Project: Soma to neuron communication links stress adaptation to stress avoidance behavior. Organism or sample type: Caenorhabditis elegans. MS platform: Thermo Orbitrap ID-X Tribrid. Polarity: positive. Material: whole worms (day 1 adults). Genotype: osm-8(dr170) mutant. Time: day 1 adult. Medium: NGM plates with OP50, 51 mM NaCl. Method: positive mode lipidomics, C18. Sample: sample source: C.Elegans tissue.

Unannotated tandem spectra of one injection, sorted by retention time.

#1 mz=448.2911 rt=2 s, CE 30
strong (>30%): 88.1121
medium (5-30%): 136.9230 169.0870 192.0606 243.1365 361.2415

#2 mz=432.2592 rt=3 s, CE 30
strong (>30%): 88.1120
medium (5-30%): 59.0417 113.0601 218.0823

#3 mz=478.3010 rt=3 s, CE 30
strong (>30%): 58.0344 97.0647 99.0443 120.0074 124.1088 394.1636

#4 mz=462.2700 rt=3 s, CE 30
strong (>30%): 59.0602 88.1122 113.0594
medium (5-30%): 124.9897

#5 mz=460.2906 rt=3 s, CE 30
strong (>30%): 61.6201 88.1119 102.0676 143.1338 155.2297 190.2823

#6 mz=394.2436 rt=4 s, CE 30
strong (>30%): 60.0163 102.1102 157.9288

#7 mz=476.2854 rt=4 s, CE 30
strong (>30%): 59.0605 88.1124 99.0440 255.1199 330.6996 334.4008 350.8245

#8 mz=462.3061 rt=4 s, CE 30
strong (>30%): 59.0604 88.1119 95.0855 97.0648 102.1275 113.0592 137.0959 167.9059

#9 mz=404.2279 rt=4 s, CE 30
strong (>30%): 88.1120
medium (5-30%): 54.7063 68.2736 103.3803 137.4924 215.8108 242.1294

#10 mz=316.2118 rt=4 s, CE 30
strong (>30%): 67.0755 83.0577 95.9905 111.0437 113.0593 133.1060 163.1155 169.0850 239.1292 316.2089

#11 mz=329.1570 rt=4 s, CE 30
strong (>30%): 101.8838 123.0399 123.0808 297.2541

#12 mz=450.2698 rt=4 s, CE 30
strong (>30%): 53.4308 71.7402 88.1121 113.9199 237.8006 276.4763

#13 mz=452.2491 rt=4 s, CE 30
strong (>30%): 83.9278 154.9048 216.0121 273.8026 306.1477

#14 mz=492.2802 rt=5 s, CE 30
strong (>30%): 59.0605 88.1119 99.0438 116.0177 155.0130 376.7190 434.9667

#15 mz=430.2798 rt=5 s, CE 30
strong (>30%): 71.6345 88.1119 137.7733 163.9886
medium (5-30%): 130.7884 165.5154

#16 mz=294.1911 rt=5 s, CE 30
strong (>30%): 60.4376 81.7084 145.4317 148.8224

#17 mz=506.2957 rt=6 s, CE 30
strong (>30%): 88.1121 97.0648 99.0434 99.0609 266.8701

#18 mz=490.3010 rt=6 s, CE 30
strong (>30%): 74.0966 88.1121 97.0641 99.0438 111.1206 363.2757 376.1064

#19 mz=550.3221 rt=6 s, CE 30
strong (>30%): 59.0603 88.1121 113.0608 187.0912 193.1961 305.0072 333.0513

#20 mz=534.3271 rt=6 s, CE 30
strong (>30%): 77.4669 79.6907 131.1298 141.1982 174.9296

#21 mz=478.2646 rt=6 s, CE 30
strong (>30%): 63.9462 77.0679 88.9830 99.0438 262.2207

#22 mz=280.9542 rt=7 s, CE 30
strong (>30%): 104.9921
medium (5-30%): 50.8464 79.4556 79.7524 107.4814 190.3757

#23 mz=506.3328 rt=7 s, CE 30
strong (>30%): 88.1121 97.0648 300.5183
medium (5-30%): 67.5829 178.3682

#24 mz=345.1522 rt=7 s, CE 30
strong (>30%): 56.4560 71.6621 82.4027 87.9582 88.1120 137.0583

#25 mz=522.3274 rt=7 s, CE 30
strong (>30%): 88.1120 97.0650 191.8122 212.0766 284.7395 503.2234

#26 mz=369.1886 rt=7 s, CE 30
strong (>30%): 50.3097 50.9781 73.5031 133.7691 142.5965 237.1119

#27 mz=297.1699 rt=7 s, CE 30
strong (>30%): 56.0033 96.0427 160.7972 174.0175 233.2779

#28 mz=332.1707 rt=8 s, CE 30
strong (>30%): 88.1122 99.0438 113.0346 169.0862

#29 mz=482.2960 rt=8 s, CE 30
strong (>30%): 72.0232 89.0596 125.9943 131.0134 462.4061

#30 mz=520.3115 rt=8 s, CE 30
strong (>30%): 88.1124 99.0437 175.9542 294.0385
